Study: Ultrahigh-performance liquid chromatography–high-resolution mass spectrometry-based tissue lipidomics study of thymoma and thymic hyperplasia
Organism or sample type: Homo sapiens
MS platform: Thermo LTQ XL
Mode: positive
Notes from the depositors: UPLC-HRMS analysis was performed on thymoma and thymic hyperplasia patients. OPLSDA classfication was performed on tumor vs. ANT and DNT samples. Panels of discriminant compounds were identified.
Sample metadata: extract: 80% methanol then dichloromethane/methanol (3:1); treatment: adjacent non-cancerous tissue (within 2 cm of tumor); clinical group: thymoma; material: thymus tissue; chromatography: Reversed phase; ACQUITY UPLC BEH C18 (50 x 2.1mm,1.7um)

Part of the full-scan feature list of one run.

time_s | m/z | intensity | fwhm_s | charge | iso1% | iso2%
70 | 544.361 | 2.8e4 | 18 | 1 | 33 | -
70 | 116.143 | 2.2e4 | 28 | - | - | -
70 | 750.488 | 1.4e4 | 10 | 1 | 41 | -
70 | 496.419 | 1.4e4 | 9 | - | - | -
70 | 608.390 | 1.1e4 | 8 | - | - | -
70 | 103.122 | 1.1e4 | 19 | - | - | -
70 | 575.728 | 1.1e4 | 4 | 3 | 96 | -
70 | 718.462 | 9.1e3 | 14 | - | - | -
70 | 710.460 | 4.6e3 | 7 | - | - | -
70 | 724.475 | 3.9e3 | 5 | - | - | -
70 | 354.311 | 3.9e3 | 4 | - | - | -
70 | 702.466 | 3.7e3 | 5 | - | - | -
71 | 145.169 | 5.1e4 | 17 | - | - | -
71 | 372.346 | 1.6e4 | 6 | - | - | -
71 | 734.493 | 1.6e4 | 6 | 1 | 36 | -
71 | 623.450 | 1.3e4 | 5 | - | - | -
71 | 196.823 | 1.2e4 | 6 | - | - | -
71 | 868.589 | 1.0e4 | 6 | 2 | 86 | -
71 | 891.101 | 9.1e3 | 8 | - | - | -
71 | 621.435 | 7.1e3 | 12 | - | - | -
71 | 634.405 | 5.6e3 | 11 | - | - | -
71 | 566.379 | 5.6e3 | 6 | - | - | -
71 | 610.405 | 4.6e3 | 5 | - | - | -
71 | 198.716 | 4.2e3 | 17 | - | - | -
71 | 327.199 | 3.5e3 | 8 | - | - | -
71 | 171.991 | 3.2e3 | 10 | - | - | -
72 | 622.406 | 4.4e4 | 8 | 1 | 27 | -
72 | 680.448 | 3.4e4 | 7 | 1 | 38 | -
72 | 596.353 | 2.4e4 | 7 | 1 | 34 | -
72 | 408.367 | 1.2e4 | 10 | - | - | -
72 | 422.346 | 1.2e4 | 4 | - | - | -
72 | 846.567 | 9.6e3 | 17 | 2 | 53 | -
72 | 601.438 | 7.5e3 | 5 | 2 | 71 | -
72 | 579.425 | 7.1e3 | 6 | 2 | 55 | -
72 | 557.911 | 6.6e3 | 4 | - | - | -
72 | 802.034 | 4.8e3 | 9 | - | - | -
72 | 516.366 | 4.2e3 | 4 | - | - | -
72 | 564.356 | 3.9e3 | 26 | - | - | -
72 | 788.511 | 3.8e3 | 5 | - | - | -
72 | 261.131 | 3.5e3 | 7 | - | - | -
72 | 262.237 | 3.5e3 | 13 | - | - | -
72 | 817.540 | 3.5e3 | 5 | - | - | -
73 | 511.517 | 1.3e4 | 4 | - | - | -
73 | 328.320 | 1.3e4 | 6 | - | - | -
73 | 452.393 | 1.3e4 | 10 | - | - | -
73 | 825.062 | 5.9e3 | 7 | - | - | -
73 | 785.503 | 5.8e3 | 11 | - | - | -
73 | 221.060 | 5.0e3 | 12 | - | - | -
73 | 803.047 | 4.2e3 | 6 | - | - | -
73 | 741.981 | 4.0e3 | 12 | - | - | -
73 | 561.534 | 4.0e3 | 5 | - | - | -
73 | 286.310 | 3.3e3 | 6 | - | - | -
73 | 719.966 | 3.3e3 | 12 | - | - | -
73 | 241.464 | 3.1e3 | 8 | - | - | -
74 | 227.212 | 1.8e4 | 5 | - | - | -
74 | 270.242 | 1.1e4 | 10 | - | - | -
74 | 423.429 | 6.2e3 | 7 | - | - | -
74 | 943.142 | 4.2e3 | 4 | - | - | -
74 | 209.177 | 4.0e3 | 8 | - | - | -
74 | 488.334 | 3.7e3 | 4 | - | - | -
74 | 479.294 | 3.0e3 | 10 | - | - | -
75 | 327.336 | 4.1e4 | 5 | 1 | 12 | -
75 | 366.230 | 1.2e4 | 7 | - | - | -
75 | 444.362 | 9.4e3 | 6 | - | - | -
75 | 623.527 | 8.7e3 | 5 | - | - | -
75 | 665.573 | 6.5e3 | 4 | - | - | -
75 | 532.225 | 6.4e3 | 7 | - | - | -
75 | 802.534 | 5.2e3 | 19 | - | - | -
75 | 636.456 | 4.3e3 | 9 | - | - | -
75 | 550.384 | 3.9e3 | 11 | - | - | -
75 | 513.384 | 3.8e3 | 4 | - | - | -
75 | 579.479 | 3.5e3 | 7 | - | - | -
76 | 272.222 | 2.1e4 | 6 | - | - | -
76 | 732.478 | 2.0e4 | 11 | 1 | 48 | -
76 | 428.408 | 2.0e4 | 5 | - | - | -
76 | 458.304 | 1.5e4 | 7 | 1 | 36 | -
76 | 256.227 | 1.4e4 | 9 | - | - | -
76 | 648.421 | 8.0e3 | 12 | 1 | 52 | -
76 | 472.355 | 7.2e3 | 7 | - | - | -
76 | 666.467 | 5.5e3 | 8 | - | - | -
76 | 674.436 | 5.3e3 | 10 | - | - | -
76 | 704.501 | 2.8e3 | 6 | - | - | -
77 | 917.782 | 4.6e4 | 6 | 1 | 60 | 14
77 | 804.536 | 3.6e4 | 14 | 1 | 37 | -
77 | 580.358 | 1.8e4 | 8 | 1 | 26 | -
77 | 437.191 | 7.6e3 | 7 | - | - | -
77 | 803.522 | 6.0e3 | 9 | - | - | -
77 | 236.167 | 4.3e3 | 10 | - | - | -
77 | 682.465 | 4.1e3 | 4 | - | - | -
77 | 347.333 | 3.5e3 | 20 | - | - | -
77 | 922.564 | 3.2e3 | 15 | - | - | -
77 | 924.577 | 3.0e3 | 6 | - | - | -
78 | 682.517 | 2.3e4 | 7 | 1 | 45 | -
78 | 508.337 | 1.8e4 | 10 | 1 | 23 | -
78 | 349.182 | 1.1e4 | 10 | - | - | -
78 | 393.209 | 8.6e3 | 10 | - | - | -
78 | 273.493 | 8.2e3 | 25 | - | - | -
78 | 696.506 | 8.0e3 | 9 | 1 | 38 | -
78 | 770.491 | 7.3e3 | 7 | - | - | -
78 | 693.478 | 7.0e3 | 4 | - | - | -
78 | 822.582 | 6.3e3 | 10 | 1 | 60 | -
78 | 365.156 | 6.1e3 | 6 | - | - | -
78 | 831.555 | 5.0e3 | 22 | - | - | -
78 | 870.546 | 3.0e3 | 13 | - | - | -
78 | 353.265 | 4.9e4 | 5 | - | - | -
78 | 966.788 | 2.6e4 | 6 | 1 | 60 | 18
78 | 424.281 | 2.3e4 | 6 | 1 | 15 | -
78 | 105.042 | 1.8e4 | 6 | - | - | -
78 | 690.529 | 1.8e4 | 5 | - | - | -
78 | 707.499 | 1.8e4 | 6 | 1 | 58 | -
78 | 667.595 | 1.7e4 | 6 | 1 | 30 | -
78 | 227.164 | 1.5e4 | 6 | - | - | -
78 | 634.535 | 1.3e4 | 4 | - | - | -
78 | 585.531 | 1.2e4 | 6 | 1 | 33 | -
78 | 163.148 | 8.8e3 | 6 | - | - | -
78 | 305.156 | 8.1e3 | 11 | - | - | -
78 | 226.180 | 8.0e3 | 12 | - | - | -
78 | 549.316 | 7.9e3 | 8 | 1 | 50 | -
78 | 769.469 | 7.4e3 | 5 | - | - | -
78 | 406.327 | 5.7e3 | 7 | - | - | -
78 | 258.279 | 5.2e3 | 17 | - | - | -
78 | 313.273 | 5.2e3 | 4 | - | - | -
78 | 746.494 | 4.9e3 | 8 | - | - | -
78 | 988.772 | 4.5e3 | 4 | - | - | -
78 | 453.208 | 4.1e3 | 4 | - | - | -
78 | 1050.740 | 4.1e3 | 4 | - | - | -
78 | 606.374 | 4.0e3 | 10 | - | - | -
78 | 122.080 | 3.9e3 | 8 | - | - | -
78 | 706.503 | 3.4e3 | 6 | - | - | -
78 | 146.165 | 3.3e3 | 9 | - | - | -
78 | 107.085 | 3.2e3 | 7 | - | - | -
78 | 1082.756 | 3.1e3 | 4 | - | - | -
78 | 181.158 | 3.1e3 | 6 | - | - | -
78 | 437.233 | 3.0e3 | 8 | - | - | -
78 | 708.489 | 2.8e3 | 19 | - | - | -
78 | 620.433 | 2.8e3 | 17 | - | - | -
78 | 842.527 | 2.8e3 | 19 | - | - | -
79 | 685.517 | 5.9e4 | 6 | 1 | 33 | 10
79 | 401.247 | 4.3e4 | 8 | 1 | 15 | -
79 | 686.571 | 3.7e4 | 6 | 1 | 35 | 7
79 | 173.132 | 3.4e4 | 11 | 1 | 9 | -
79 | 652.416 | 1.7e4 | 8 | 1 | 26 | -
79 | 209.153 | 9.2e3 | 11 | - | - | -
79 | 685.574 | 8.0e3 | 6 | - | - | -
79 | 688.452 | 7.8e3 | 6 | - | - | -
79 | 906.567 | 6.6e3 | 16 | 1 | 62 | -
79 | 612.553 | 6.5e3 | 5 | - | - | -
79 | 916.752 | 6.5e3 | 5 | - | - | -
79 | 1198.022 | 5.7e3 | 6 | 1 | 98 | -
79 | 357.354 | 5.1e3 | 6 | - | - | -
79 | 144.065 | 4.3e3 | 33 | - | - | -
79 | 626.409 | 3.6e3 | 5 | - | - | -
79 | 838.576 | 3.6e3 | 6 | - | - | -
79 | 196.742 | 2.8e3 | 12 | - | - | -
80 | 664.452 | 4.4e4 | 7 | 1 | 29 | -
80 | 348.310 | 4.3e4 | 6 | 1 | 12 | -
80 | 461.303 | 2.9e4 | 7 | 1 | 16 | -
80 | 415.235 | 2.0e4 | 8 | 1 | 19 | -
80 | 608.390 | 1.7e4 | 7 | 1 | 35 | -
80 | 196.821 | 1.2e4 | 11 | - | - | -
80 | 296.294 | 1.1e4 | 7 | - | - | -
80 | 364.341 | 1.1e4 | 11 | - | - | -
80 | 828.534 | 1.0e4 | 10 | 1 | 36 | -
80 | 830.551 | 1.0e4 | 27 | - | - | -
80 | 331.283 | 9.6e3 | 6 | - | - | -
80 | 409.182 | 8.7e3 | 8 | - | - | -
80 | 820.567 | 7.0e3 | 8 | 1 | 55 | -
80 | 535.225 | 5.9e3 | 8 | - | - | -
80 | 447.251 | 5.5e3 | 8 | - | - | -
80 | 191.142 | 5.2e3 | 10 | - | - | -
80 | 294.278 | 4.0e3 | 8 | - | - | -
80 | 920.682 | 3.5e3 | 5 | - | - | -
81 | 714.602 | 2.6e4 | 4 | 1 | 45 | -
81 | 527.335 | 2.1e4 | 11 | 1 | 21 | -
81 | 802.518 | 1.0e4 | 11 | - | - | -
81 | 876.657 | 8.4e3 | 6 | - | - | -
81 | 488.392 | 7.0e3 | 35 | - | - | -
81 | 426.311 | 6.4e3 | 4 | - | - | -
81 | 890.572 | 6.0e3 | 16 | - | - | -
81 | 354.254 | 5.6e3 | 4 | - | - | -
81 | 713.606 | 5.4e3 | 4 | - | - | -
81 | 198.711 | 4.5e3 | 18 | - | - | -
81 | 892.588 | 4.5e3 | 29 | - | - | -
81 | 469.233 | 4.3e3 | 12 | - | - | -
81 | 921.546 | 3.8e3 | 13 | - | - | -
81 | 341.315 | 3.4e3 | 7 | - | - | -
81 | 812.538 | 3.2e3 | 19 | - | - | -
81 | 610.368 | 3.1e3 | 10 | - | - | -
81 | 879.610 | 3.0e3 | 9 | - | - | -
82 | 690.467 | 1.0e4 | 7 | 1 | 34 | -
82 | 488.371 | 7.9e3 | 5 | - | - | -
82 | 320.315 | 7.8e3 | 5 | - | - | -
82 | 827.535 | 5.9e3 | 17 | - | - | -
82 | 888.556 | 4.3e3 | 26 | - | - | -
82 | 546.434 | 3.9e3 | 9 | - | - | -
82 | 703.535 | 3.8e3 | 5 | - | - | -
82 | 894.605 | 2.8e3 | 9 | - | - | -
83 | 786.525 | 2.9e4 | 8 | 1 | 37 | -
83 | 428.326 | 6.6e3 | 4 | - | - | -
83 | 832.631 | 6.3e3 | 5 | - | - | -
